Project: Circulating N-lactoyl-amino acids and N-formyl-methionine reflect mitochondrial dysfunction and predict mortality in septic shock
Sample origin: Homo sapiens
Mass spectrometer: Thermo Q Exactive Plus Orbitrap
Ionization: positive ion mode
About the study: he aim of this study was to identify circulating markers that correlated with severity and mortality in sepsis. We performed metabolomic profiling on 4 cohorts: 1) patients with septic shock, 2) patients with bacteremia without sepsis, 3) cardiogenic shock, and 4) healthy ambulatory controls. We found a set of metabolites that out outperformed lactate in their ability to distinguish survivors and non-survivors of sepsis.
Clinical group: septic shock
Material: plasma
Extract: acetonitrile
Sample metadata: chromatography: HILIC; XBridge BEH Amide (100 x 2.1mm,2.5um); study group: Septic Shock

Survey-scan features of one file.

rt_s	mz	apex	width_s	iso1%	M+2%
212	638.330	9.1e4	6	-	-
212	361.274	8.3e4	12	-	-
212	591.317	7.8e4	7	-	-
213	150.113	1.3e6	7	6	-
213	298.115	9.0e5	9	10	-
213	126.066	8.1e5	7	-	-
213	583.255	7.7e5	7	42	-
213	154.072	3.4e5	9	-	-
213	133.032	3.2e5	10	-	-
213	528.263	2.5e5	7	30	-
213	285.027	2.1e5	7	-	-
213	207.049	1.7e5	10	-	-
213	79.450	1.5e5	12	-	-
213	581.308	1.3e5	5	-	-
213	374.254	6.4e4	7	-	-
215	430.295	2.8e5	5	-	-
215	158.118	1.6e5	10	-	-
215	579.293	1.3e5	6	-	-
215	597.304	7.7e4	5	-	-
216	227.175	1.2e6	6	13	-
216	112.051	1.1e6	10	-	-
216	485.268	1.0e6	5	27	-
216	182.067	8.2e5	8	-	-
216	197.129	2.9e5	8	-	-
216	211.118	1.9e5	7	-	-
216	244.093	1.6e5	7	-	-
216	205.034	1.5e5	22	-	-
216	397.044	1.4e5	20	-	-
216	169.134	1.2e5	8	-	-
216	474.322	1.2e5	7	-	-
216	150.058	1.2e5	16	-	-
216	81.034	6.9e4	17	-	-
216	101.060	6.8e4	28	-	-
217	705.840	1.4e6	7	15	-
217	342.044	1.1e6	19	-	-
217	192.069	3.3e5	15	-	-
217	147.065	3.0e5	12	-	-
217	206.045	2.1e5	7	-	-
217	167.091	2.0e5	8	-	-
217	303.170	1.7e5	7	-	-
217	83.049	1.6e5	13	-	-
217	129.055	1.6e5	11	-	-
217	339.048	1.5e5	19	-	-
217	341.045	1.1e5	16	-	-
217	141.999	9.0e4	7	-	-
217	79.672	8.0e4	15	-	-
217	177.127	7.5e4	7	-	-
217	127.075	7.0e4	10	-	-
217	104.053	6.7e4	12	-	-
218	245.150	1.2e6	5	14	-
218	84.044	1.1e6	11	-	-
218	91.054	1.1e6	8	-	-
218	301.139	2.0e5	10	-	-
218	158.081	1.9e5	17	-	-
218	483.252	1.9e5	4	-	-
218	321.181	1.6e5	6	-	-
218	152.049	7.7e4	7	-	-
218	606.062	6.7e4	12	-	-
218	107.049	6.4e4	13	-	-
220	332.243	1.3e6	8	20	-
220	547.304	9.8e5	5	26	-
220	458.347	6.4e5	6	-	-
220	530.278	6.4e5	5	26	-
220	478.197	5.8e5	8	24	-
220	597.364	5.3e5	6	39	-
220	168.102	5.3e5	5	-	-
220	153.054	4.7e5	9	-	-
220	454.292	4.6e5	5	-	-
220	150.091	4.4e5	5	-	-
220	450.047	4.2e5	20	-	-
220	389.056	4.0e5	22	-	-
220	464.192	2.9e5	7	-	-
220	219.076	2.5e5	5	-	-
220	630.421	2.4e5	6	-	-
220	181.072	2.3e5	12	-	-
220	270.101	2.3e5	8	-	-
220	245.096	2.1e5	12	-	-
220	207.149	2.0e5	5	-	-
220	254.102	1.7e5	6	-	-
220	512.268	1.6e5	7	-	-
220	662.060	1.6e5	9	-	-
220	348.078	1.6e5	6	-	-
220	164.057	1.3e5	9	-	-
220	872.076	1.3e5	17	-	-
220	445.054	1.3e5	16	-	-
220	225.123	1.2e5	6	-	-
220	875.071	1.1e5	23	-	-
220	78.784	1.1e5	18	-	-
220	723.052	1.0e5	20	-	-
220	481.218	1.0e5	6	-	-
220	140.045	9.9e4	8	-	-
220	369.129	9.9e4	6	-	-
220	292.158	8.9e4	8	-	-
220	88.064	8.5e4	23	-	-
220	664.057	8.1e4	8	-	-
220	231.170	7.7e4	16	-	-
220	283.007	7.2e4	5	-	-
221	227.091	1.2e6	9	-	-
221	135.030	6.7e5	8	-	-
221	554.056	4.3e5	19	48	46
221	150.055	2.9e5	6	-	-
221	158.154	2.4e5	5	-	-
221	660.063	2.2e5	10	-	-
221	160.043	1.9e5	18	-	-
221	110.035	1.8e5	7	-	-
221	289.041	1.5e5	20	-	-
221	122.035	1.4e5	7	-	-
221	452.044	1.2e5	13	-	-
221	383.331	1.2e5	5	-	-
221	505.048	1.1e5	13	-	-
221	75.044	1.0e5	7	-	-
221	145.032	7.7e4	17	-	-
221	196.067	6.4e4	20	-	-
222	448.050	1.4e6	16	-	-
222	499.056	1.3e6	11	-	-
222	391.053	1.0e6	19	-	-
222	393.050	9.9e5	19	-	-
222	177.043	9.4e5	22	-	-
222	74.096	8.8e5	5	-	-
222	501.053	8.5e5	11	-	-
222	497.059	8.5e5	11	-	-
222	285.047	8.0e5	20	-	-
222	442.059	6.6e5	18	-	-
222	707.076	6.2e5	19	-	-
222	552.059	6.0e5	14	-	-
222	219.113	5.8e5	5	-	-
222	171.076	5.8e5	6	-	-
222	287.044	5.6e5	19	-	-
222	395.047	5.4e5	19	-	-
222	101.071	5.4e5	6	-	-
222	83.060	5.3e5	9	-	-
222	283.050	5.2e5	17	-	-
222	503.050	4.9e5	11	-	-
222	319.165	4.5e5	7	30	-
222	721.055	4.1e5	17	-	-
222	553.058	3.8e5	18	-	-
222	495.062	3.2e5	11	-	-
222	550.062	3.1e5	11	-	-
222	181.038	2.9e5	22	-	-
222	412.306	2.8e5	5	-	-
222	551.061	2.8e5	19	-	-
222	605.062	2.7e5	11	-	-
222	79.228	2.7e5	14	-	-
222	658.066	2.6e5	11	-	-
222	344.041	2.3e5	22	-	-
222	607.059	2.2e5	14	31	54
222	79.006	2.1e5	12	-	-
222	449.337	2.1e5	5	-	-
222	79.450	2.0e5	9	-	-
222	220.097	1.9e5	6	-	-
222	603.064	1.9e5	7	-	-
222	310.176	1.8e5	4	-	-
222	289.067	1.4e5	6	-	-
222	230.046	1.4e5	20	-	-
222	79.672	1.2e5	5	-	-
222	120.081	1.2e5	12	-	-
222	874.074	1.1e5	16	-	-
222	447.051	9.5e4	19	-	-
222	419.551	8.9e4	22	-	-
222	119.086	8.5e4	23	-	-
222	378.177	8.2e4	11	-	-
222	113.071	7.5e4	31	-	-
222	312.547	7.0e4	16	-	-
222	870.079	6.8e4	11	-	-
222	311.548	6.8e4	18	-	-
222	417.554	6.7e4	14	-	-
222	157.072	6.4e4	9	-	-
223	179.040	8.8e5	22	-	-
223	595.348	6.5e5	8	54	-
223	95.024	3.0e5	11	-	-
223	113.034	2.7e5	7	-	-
223	149.081	2.6e5	6	-	-
223	194.066	2.4e5	7	-	-
223	249.076	2.2e5	6	-	-
223	593.333	2.1e5	9	-	-
223	232.044	2.0e5	18	-	-
223	166.086	2.0e5	12	-	-
223	99.055	1.9e5	56	-	-
223	404.101	1.5e5	6	-	-
223	152.050	1.5e5	11	-	-
223	873.075	1.2e5	17	-	-
223	241.180	1.1e5	5	-	-
223	876.070	1.1e5	13	-	-
223	209.092	1.0e5	11	-	-
223	656.069	1.0e5	22	-	-
223	651.338	8.9e4	7	-	-
223	871.077	7.1e4	23	-	-
224	313.085	8.4e5	6	-	-
224	182.081	4.8e5	6	-	-
224	127.050	4.3e5	9	-	-
224	160.097	3.1e5	6	-	-
224	76.039	2.7e5	12	-	-
224	168.033	2.0e5	6	-	-
224	167.107	1.9e5	6	-	-
224	159.076	1.9e5	11	-	-
224	98.060	1.6e5	14	-	-
224	128.045	1.3e5	14	-	-
224	224.092	1.2e5	5	-	-
224	198.043	1.1e5	9	-	-
224	185.117	1.0e5	7	-	-
